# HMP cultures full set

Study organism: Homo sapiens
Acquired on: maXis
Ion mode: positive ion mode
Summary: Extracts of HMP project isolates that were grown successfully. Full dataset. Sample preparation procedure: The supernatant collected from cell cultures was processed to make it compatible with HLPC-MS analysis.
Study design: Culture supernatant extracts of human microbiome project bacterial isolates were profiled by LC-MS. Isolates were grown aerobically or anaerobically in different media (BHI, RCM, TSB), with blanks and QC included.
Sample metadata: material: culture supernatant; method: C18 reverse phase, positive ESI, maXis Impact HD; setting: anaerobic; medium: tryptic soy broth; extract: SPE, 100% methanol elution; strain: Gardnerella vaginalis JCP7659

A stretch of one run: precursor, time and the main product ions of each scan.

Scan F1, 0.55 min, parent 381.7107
91.0526 9
119.0472 9
129.0653 8
129.1027 27
136.0752 100
137.0774 11
147.0436 10
181.0977 14
215.1392 16
239.1489 15
240.1337 15
292.1296 9
373.1989 11
381.7099 9

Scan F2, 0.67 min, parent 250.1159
84.0429 9
84.0800 7
85.0273 7
86.0964 7
115.9652 6
120.0925 7
129.1024 15
130.0452 8
136.0754 8
153.0974 6
159.0258 7
200.0398 7
207.0822 7
250.1125 100

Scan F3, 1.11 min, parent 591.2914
101.1102 16
110.0724 23
157.0991 28
178.1327 20
223.1560 30
244.1259 21
294.1391 18
298.1147 45
332.1409 30
361.2196 17
424.7250 25
451.7299 18
472.9599 19
591.2917 100

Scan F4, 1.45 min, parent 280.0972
84.9553 19
97.0613 15
107.0483 68
123.0657 15
136.0845 14
137.0777 13
148.0386 13
163.0092 20
193.0174 26
208.9662 13
219.1019 14
233.0942 14
261.1238 42
280.0967 100

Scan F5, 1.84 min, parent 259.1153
86.0960 8
113.0739 8
116.0671 7
120.0840 8
129.1005 20
132.0722 8
142.1235 9
143.1083 8
149.0117 7
169.0476 8
186.1410 16
223.0432 7
223.1322 8
259.1157 100

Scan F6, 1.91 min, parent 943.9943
192.8868 6
351.4207 7
390.0691 7
421.9831 7
422.3264 7
453.0089 7
503.5135 7
575.6324 7
615.4964 9
674.7412 7
717.9716 7
722.5090 12
745.4415 8
943.9987 100

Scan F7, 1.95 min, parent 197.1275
91.0625 7
98.0578 6
106.9911 5
111.1138 5
113.0358 7
126.0340 7
158.9737 5
161.0414 5
174.9803 11
179.1027 5
179.9902 11
180.9476 5
185.0793 7
197.1256 100

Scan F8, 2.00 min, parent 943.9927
163.0980 9
257.9475 15
328.0476 11
416.3202 13
433.1335 11
507.4766 10
529.2145 10
547.8365 11
551.9379 10
614.6195 13
656.2718 10
719.7647 15
826.9352 14
943.9991 100

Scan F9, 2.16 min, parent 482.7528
84.0799 10
130.0518 5
136.0747 9
147.0760 9
173.0912 4
181.0970 4
227.0992 8
244.1284 100
245.1333 7
246.1291 4
270.1424 16
280.1632 6
377.2182 4
443.2569 4

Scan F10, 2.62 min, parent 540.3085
86.0962 22
141.1020 7
155.1169 15
183.1497 12
200.1392 60
201.1418 7
211.1438 8
215.1391 100
216.1415 11
228.1344 18
308.1977 8
316.1862 7
417.7404 12
537.3022 8

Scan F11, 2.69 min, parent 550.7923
133.0606 4
136.0751 24
155.0812 17
183.1492 8
213.0875 9
217.1331 14
230.1133 100
231.1162 11
235.1440 15
245.1284 8
252.1354 4
263.1385 9
337.2231 12
365.2185 17

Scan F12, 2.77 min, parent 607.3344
86.0965 6
120.0812 5
136.0750 17
155.0812 12
183.1496 8
185.1649 8
213.0868 7
213.1601 12
217.1338 11
230.1137 100
231.1168 12
245.1290 6
365.2180 6
594.3254 7

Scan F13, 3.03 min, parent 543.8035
86.0947 16
116.0701 100
120.0563 24
121.0413 9
130.0625 9
151.1243 10
183.1487 7
212.1158 10
217.1377 8
229.1549 44
233.1415 41
239.1303 7
261.1353 10
381.2211 9

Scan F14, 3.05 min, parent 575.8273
84.0429 50
167.1138 42
184.0991 35
215.1384 38
217.1382 60
227.1056 55
229.1529 75
230.1532 36
245.1305 43
273.1560 38
342.1848 81
344.1798 100
345.1830 42
455.2607 49

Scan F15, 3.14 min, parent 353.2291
85.0311 8
110.0976 5
140.0523 6
224.0827 6
238.1195 6
255.0690 9
268.0769 6
276.9097 6
297.1802 5
335.2476 6
347.1017 7
350.0974 6
351.2114 14
353.2283 100

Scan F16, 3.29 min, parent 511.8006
133.0608 8
142.0855 31
143.0892 3
213.0874 11
230.1138 95
231.1167 18
254.2116 100
255.2145 13
337.2227 11
365.2158 12
401.2816 9
402.2787 7
429.2765 24
430.2784 6

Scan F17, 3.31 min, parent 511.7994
133.0599 6
142.0854 21
155.0812 3
213.0855 5
230.1129 100
231.1156 7
254.2114 60
255.2153 10
337.2201 10
365.2182 14
366.2213 5
401.2789 10
429.2752 12
430.2779 5

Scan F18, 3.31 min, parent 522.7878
116.0702 24
142.0882 66
227.0619 19
230.1121 32
254.2107 100
254.2448 21
255.2181 19
373.2234 17
437.2170 30
458.2009 21
507.4902 21
514.2731 20
514.7780 17
515.2891 19

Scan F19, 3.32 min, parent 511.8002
142.0869 32
213.0861 4
215.1360 9
230.1140 100
231.1179 12
245.1133 5
254.2096 51
255.2155 9
337.2291 7
365.2164 12
401.2852 13
402.2780 7
429.2754 12
430.2696 5

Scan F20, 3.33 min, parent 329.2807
109.1050 14
113.0913 12
123.0432 15
183.1691 11
184.1732 14
193.1410 16
201.0115 12
204.0149 10
205.1620 9
220.9636 10
240.2314 100
277.2193 10
284.1607 13
329.2845 64

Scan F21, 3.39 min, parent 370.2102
86.0954 18
139.0059 11
160.0486 15
160.0731 11
176.9615 11
178.0617 34
178.9603 13
179.0551 13
188.0454 16
229.1472 23
238.0431 11
273.1370 100
301.1231 53
302.1742 11

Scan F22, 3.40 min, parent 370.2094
86.0982 10
130.0536 9
178.0600 37
183.1469 10
206.0571 19
229.1539 68
230.1568 11
273.1314 100
274.1356 9
292.9187 13
301.1281 35
302.1334 10
317.2018 9
317.9172 11

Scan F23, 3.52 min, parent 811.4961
142.0864 28
143.0859 3
155.0828 3
229.1361 3
229.1574 8
230.1627 2
254.2118 100
255.2139 19
286.1797 3
383.2302 19
384.2277 3
429.2758 7
430.2739 6
811.4990 44

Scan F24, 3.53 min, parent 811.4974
132.0813 3
142.0876 25
229.1537 9
254.2116 100
255.2137 15
286.1788 8
287.1763 2
383.2271 11
401.2823 5
429.2742 7
430.2578 4
811.4957 56

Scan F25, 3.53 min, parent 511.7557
105.0624 7
107.0841 7
124.9912 11
143.0011 13
164.9948 8
219.0156 9
271.0536 8
279.0421 8
280.0660 8
481.0881 7
491.2383 14
491.7427 18
500.2466 100
500.7478 35

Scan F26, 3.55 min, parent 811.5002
142.0842 25
229.1540 17
230.1364 9
254.2124 100
255.2116 22
299.0621 18
383.2190 21
384.2347 15
429.2792 14
457.1786 8
659.8062 8
710.2482 8
777.8572 8
811.4983 93

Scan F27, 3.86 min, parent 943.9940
139.9779 6
153.0520 6
353.9103 6
354.9751 7
377.3973 6
440.2559 6
463.3561 6
626.5266 5
655.7551 7
656.8737 7
803.6223 7
901.7476 6
926.5787 6
943.9889 100

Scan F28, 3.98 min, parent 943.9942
209.0772 11
239.1220 8
283.8519 8
291.1159 9
370.9769 9
439.7764 8
574.9689 10
597.7985 13
666.1864 8
786.3854 9
809.0335 10
831.7247 10
879.4927 8
943.9962 100

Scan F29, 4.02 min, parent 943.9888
226.0785 7
271.0729 9
312.8983 7
435.9023 7
445.8636 9
574.8391 8
590.0359 8
596.7816 10
637.6757 8
645.9529 11
780.9709 8
867.0383 9
908.8329 9
943.9946 100

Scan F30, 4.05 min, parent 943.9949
124.0402 7
186.9444 7
236.1272 7
351.9226 8
352.9108 8
441.7411 7
468.5395 11
594.2318 9
600.7626 8
637.0459 8
728.5837 8
852.8563 10
873.7213 9
943.9919 100

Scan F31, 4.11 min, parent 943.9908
243.0287 7
282.0538 6
393.9782 8
406.7707 7
468.5065 7
483.7856 7
535.2373 8
547.2715 6
558.9902 10
569.2206 5
657.2978 6
667.7976 5
907.6249 9
943.9928 100

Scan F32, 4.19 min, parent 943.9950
168.9770 10
370.8822 8
383.9840 7
407.1817 7
412.9430 8
430.9511 7
587.1646 7
618.5585 7
706.6520 9
765.8975 8
784.8232 7
923.0421 8
940.9738 8
943.9885 100

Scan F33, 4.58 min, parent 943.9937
115.0427 12
123.0560 9
173.0804 8
225.0732 12
364.8867 9
374.8649 9
390.0786 9
435.6906 9
482.9437 10
612.1281 11
678.3725 8
753.7545 9
797.3467 7
943.9967 100

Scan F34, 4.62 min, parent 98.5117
78.9991 9
87.0033 100
96.0087 19
97.0101 9

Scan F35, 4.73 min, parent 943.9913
171.0593 12
192.8873 14
214.8595 11
318.8265 10
438.7890 11
454.7336 11
484.8981 10
511.9912 13
689.1550 11
710.7740 13
733.7518 11
773.9796 10
893.2043 12
943.9927 100

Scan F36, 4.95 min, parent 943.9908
139.0083 10
161.0596 11
183.1496 11
207.0251 8
277.0063 10
311.2007 11
456.2921 9
481.7253 11
508.7241 8
587.8453 10
593.9756 9
636.8634 11
718.2441 9
943.9888 100

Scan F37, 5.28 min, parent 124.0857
79.0556 7
84.9587 7
106.0770 5
107.0796 6
124.0863 100

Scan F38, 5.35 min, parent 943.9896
111.1013 12
118.0838 11
288.9229 16
334.9275 12
374.8048 12
410.0223 16
422.0360 12
464.5317 15
470.4570 21
475.8296 15
568.6453 14
682.6052 14
783.8534 12
943.9962 100

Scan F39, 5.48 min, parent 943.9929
156.9836 8
368.7762 8
420.7470 10
490.9218 9
503.0842 10
506.9000 11
568.3140 9
589.8923 12
603.5972 14
679.0814 8
715.8578 10
730.9587 12
897.0191 9
943.9919 100

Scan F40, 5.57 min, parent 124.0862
83.0585 10
84.9627 14
90.9446 6
106.0721 21
107.0627 11
115.9568 10
124.0884 100

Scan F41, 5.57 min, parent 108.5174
74.9603 3
77.9989 15
82.9961 4
86.0066 28
87.0036 100
88.0023 4
95.0120 10
96.0091 36
97.0230 5
99.9472 4
100.9408 2
104.9033 6

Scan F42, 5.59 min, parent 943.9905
250.9425 9
267.9595 7
298.8517 10
375.2963 16
390.4694 10
416.9833 8
507.0017 7
535.0601 7
609.1494 8
612.7770 8
735.9235 7
826.0844 11
876.4360 10
943.9978 100

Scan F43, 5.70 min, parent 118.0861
76.0247 7
76.9315 4
78.9821 5
94.0124 9
97.9869 10
98.0138 6
118.0884 100

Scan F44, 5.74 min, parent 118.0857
78.9844 11
94.9406 8
105.9378 8
118.0841 100

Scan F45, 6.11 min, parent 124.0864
83.0550 6
84.9613 3
102.9480 3
107.0612 6
116.9738 5
124.0885 100

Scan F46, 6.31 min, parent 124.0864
99.9456 4
124.0869 100

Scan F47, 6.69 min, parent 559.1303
224.0592 7
225.0608 15
240.9117 7
245.1258 6
250.9669 7
283.0284 7
295.9404 7
299.0949 6
301.2134 6
302.0711 7
357.0525 7
373.0896 7
517.1807 6
559.1329 100

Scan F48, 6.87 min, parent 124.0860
116.9618 5
124.0855 100

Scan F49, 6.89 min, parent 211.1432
107.0315 6
114.0874 20
127.9815 9
138.1259 9
139.9870 20
151.0666 6
152.0051 9
155.1550 11
168.0769 10
182.0244 8
183.1437 32
186.9286 12
187.1465 11
211.1455 100

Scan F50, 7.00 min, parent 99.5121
88.0034 43
89.0025 13
97.0103 100
98.0067 10

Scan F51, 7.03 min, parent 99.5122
78.9994 26
88.0036 17
89.0007 13
90.9669 10
97.0098 100
98.0069 20

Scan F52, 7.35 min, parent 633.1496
87.0380 4
195.1020 4
221.0711 4
227.0400 6
239.0876 4
292.1227 5
365.2109 4
372.0990 4
387.0689 3
469.1080 4
493.2429 4
503.6888 4
631.0660 7
633.1494 100

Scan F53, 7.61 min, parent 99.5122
79.9949 9
87.9504 8
88.0046 21
97.0087 100
98.0054 19

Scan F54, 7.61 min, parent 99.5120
79.0002 8
88.0057 35
91.9895 8
97.0098 100
98.0093 21

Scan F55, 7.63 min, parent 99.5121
78.9960 7
81.0662 4
88.0044 29
89.0021 14
97.0100 100

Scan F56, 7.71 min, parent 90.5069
78.9994 100
88.0003 64
88.5020 48
89.0007 42

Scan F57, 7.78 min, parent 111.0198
76.9325 4
78.9970 20
88.0038 65
88.0533 6
89.0014 14
93.0086 5
97.0099 100
98.0046 20
98.9953 5
100.0126 37
101.0108 9
106.0137 49
107.0113 19
109.0170 17

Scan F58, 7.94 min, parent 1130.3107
149.0448 35
221.0837 31
225.0418 63
239.0948 91
295.1005 24
299.0608 100
355.0706 62
356.0678 29
357.0692 28
359.0275 41
369.1205 26
429.0880 58
430.0875 35
431.0862 24

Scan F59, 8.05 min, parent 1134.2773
149.0429 21
221.0835 22
225.0464 30
239.0931 56
299.0599 20
300.0618 15
355.0683 22
356.0705 28
357.0725 17
361.0266 15
429.0888 22
430.0912 22
431.0877 14
1134.2726 100

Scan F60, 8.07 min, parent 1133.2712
149.0431 23
221.0812 22
225.0425 47
239.0939 48
285.0077 21
299.0608 46
300.0573 21
355.0698 55
356.0681 29
357.0689 41
359.0310 19
429.0877 42
430.0849 19
1133.2712 100

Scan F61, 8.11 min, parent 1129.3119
149.0455 36
221.0848 35
225.0406 37
239.0948 95
240.0936 29
285.0100 39
299.0610 75
355.0685 100
356.0737 29
359.0265 33
429.0883 88
430.0869 33
503.1085 30
1129.3138 28

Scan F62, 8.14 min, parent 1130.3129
149.0439 33
221.0843 28
225.0419 51
239.0941 73
281.0499 22
285.0087 18
295.1012 20
299.0620 56
355.0686 100
356.0737 34
359.0295 27
360.0289 20
429.0881 53
430.0913 20

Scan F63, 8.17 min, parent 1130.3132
149.0446 28
221.0826 39
225.0419 35
239.0954 91
281.0497 24
299.0606 71
355.0690 100
356.0685 45
357.0680 29
359.0304 41
429.0875 89
430.0860 29
503.1023 28
1128.3060 30

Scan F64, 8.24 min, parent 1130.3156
149.0459 22
221.0824 23
225.0424 38
239.0947 60
281.0537 22
285.0077 22
299.0606 59
355.0711 100
356.0707 35
359.0281 33
429.0887 61
430.0910 21
503.1083 34
1128.3177 28

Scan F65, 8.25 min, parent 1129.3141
149.0440 23
221.0837 25
225.0428 37
239.0947 72
281.0497 23
295.1033 26
299.0619 61
355.0701 100
356.0687 38
357.0658 27
429.0886 93
430.0911 32
503.1064 36
1129.3173 28

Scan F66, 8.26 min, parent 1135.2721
149.0446 11
225.0438 12
239.0964 7
241.0930 6
301.0612 7
355.0672 10
356.0686 11
429.0861 8
430.0909 6
431.0850 10
432.0926 9
1131.3267 7
1133.2694 100
1135.2711 96

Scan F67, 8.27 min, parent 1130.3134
147.0654 15
149.0446 33
221.0841 33
225.0428 58
239.0947 100
266.9965 24
299.0601 63
300.0576 22
355.0691 80
356.0688 26
359.0304 46
415.0330 18
429.0898 55
430.0881 23

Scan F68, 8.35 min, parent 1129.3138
221.0857 31
225.0428 27
239.0944 74
281.0524 20
299.0602 38
355.0688 100
356.0700 46
357.0658 25
429.0890 87
430.0872 55
431.0920 32
503.1079 45
504.1039 23
1129.3187 35

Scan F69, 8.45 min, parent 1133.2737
149.0452 19
225.0428 18
239.0948 44
281.0514 18
299.0657 19
355.0709 42
356.0705 32
357.0721 19
429.0899 29
430.0919 21
431.0840 20
503.1002 17
1130.3087 22
1133.2716 100

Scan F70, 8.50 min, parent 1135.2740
149.0445 8
225.0442 16
239.0925 13
300.0588 8
301.0543 9
355.0688 11
356.0723 8
358.0707 9
359.0312 11
429.0833 8
430.0842 11
431.0894 10
1133.2703 100
1135.2722 95

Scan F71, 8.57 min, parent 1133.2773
221.0861 30
225.0451 19
239.0939 43
281.0507 17
299.0621 59
355.0731 56
356.0688 36
357.0670 32
359.0245 17
429.0874 63
430.0854 32
503.1018 20
1130.3077 17
1133.2633 100

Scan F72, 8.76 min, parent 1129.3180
207.0331 26
221.0837 43
225.0431 45
239.0937 89
281.0505 35
285.0148 32
299.0615 96
355.0713 100
356.0752 45
359.0279 46
369.1147 34
429.0878 98
430.0877 50
503.1071 54

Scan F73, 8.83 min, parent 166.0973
84.0373 7
118.9515 5
120.0735 9
121.0458 12
123.0934 22
124.0852 100
124.1345 5
125.0847 34
126.0710 16
134.0680 8
148.0984 22
149.0724 7
160.9558 9
166.0948 65

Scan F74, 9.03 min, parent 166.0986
83.0590 12
85.0423 10
98.0597 7
123.0906 5
124.0872 68
125.0754 21
125.0926 12
138.0513 4
138.0695 5
148.0841 15
149.0954 8
151.0097 7
166.0992 100

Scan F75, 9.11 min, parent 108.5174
81.9082 100
87.0014 91

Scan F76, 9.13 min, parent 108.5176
92.0468 55
98.5121 100

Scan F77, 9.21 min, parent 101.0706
83.0516 5
101.0704 100

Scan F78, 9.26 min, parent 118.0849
76.9343 14
93.9598 7
94.9421 18
118.0879 100

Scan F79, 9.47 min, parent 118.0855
94.9385 6
104.9389 11
118.0885 100

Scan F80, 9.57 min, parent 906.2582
149.0472 50
221.0833 26
225.0431 50
239.0945 76
240.0975 22
285.0085 37
299.0623 65
355.0676 65
356.0681 36
357.0658 20
359.0323 42
429.0876 100
430.0890 32
431.0930 21

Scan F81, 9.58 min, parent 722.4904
251.0448 13
327.0784 13
383.1450 17
439.2015 39
440.2044 16
495.2671 40
496.2670 12
607.3917 28
608.3859 9
663.4532 86
664.4600 33
685.3754 11
685.4378 100
686.4512 16

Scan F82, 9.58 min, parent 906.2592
147.0648 19
149.0447 23
221.0822 20
225.0423 36
239.0935 49
266.9999 17
299.0594 49
355.0702 76
356.0713 28
359.0277 19
429.0897 100
430.0901 34
431.0851 23
906.2568 18

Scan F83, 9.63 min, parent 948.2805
147.0649 22
149.0466 21
225.0435 43
239.0968 39
281.0512 29
285.0114 41
295.1000 20
299.0631 57
355.0705 78
356.0728 21
359.0274 54
429.0896 100
430.0868 49
503.1073 22

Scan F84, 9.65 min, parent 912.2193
149.0455 57
221.0857 50
225.0437 57
239.0930 78
299.0602 76
301.0606 60
355.0699 67
356.0696 47
357.0685 86
359.0280 46
429.0907 62
430.0913 47
431.0869 92
912.2175 100

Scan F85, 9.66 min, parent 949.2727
149.0439 27
221.0841 30
225.0401 19
239.0956 48
240.0947 17
299.0622 62
300.0605 18
341.0161 17
355.0691 74
356.0663 17
357.0670 18
359.0280 28
429.0881 100
430.0896 27

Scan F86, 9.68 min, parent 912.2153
149.0454 41
225.0417 39
239.0934 49
241.0932 26
299.0601 49
301.0587 31
355.0696 65
356.0676 36
357.0689 60
359.0282 26
429.0884 65
430.0895 44
431.0870 57
912.2164 100

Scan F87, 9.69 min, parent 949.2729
149.0445 21
167.0570 17
221.0853 18
225.0424 26
239.0946 49
285.0095 17
299.0620 58
355.0719 97
356.0701 30
357.0685 21
359.0300 33
429.0897 100
430.0898 45
431.0854 21

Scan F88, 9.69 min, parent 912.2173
149.0453 24
225.0445 31
239.0957 46
241.0939 26
285.0097 29
299.0633 48
301.0606 25
355.0726 47
356.0697 34
357.0665 36
429.0872 59
430.0897 45
431.0855 62
912.2164 100

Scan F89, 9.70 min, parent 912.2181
225.0428 31
239.0951 45
299.0626 35
301.0583 20
355.0686 48
356.0703 46
357.0701 46
429.0876 50
430.0903 51
431.0875 51
432.0882 21
908.2566 25
909.2596 21
912.2151 100

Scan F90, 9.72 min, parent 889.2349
147.0682 22
149.0470 25
167.0569 28
207.0369 21
225.0390 38
239.0964 55
240.0960 23
266.9968 33
285.0061 20
299.0609 57
355.0686 100
359.0276 28
429.0876 65
430.0845 51

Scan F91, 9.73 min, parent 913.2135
149.0437 18
225.0436 14
239.0970 17
299.0621 18
301.0612 15
355.0686 19
356.0706 17
357.0638 14
429.0861 11
430.0834 13
431.0872 28
432.0836 11
911.2155 100
913.2169 71
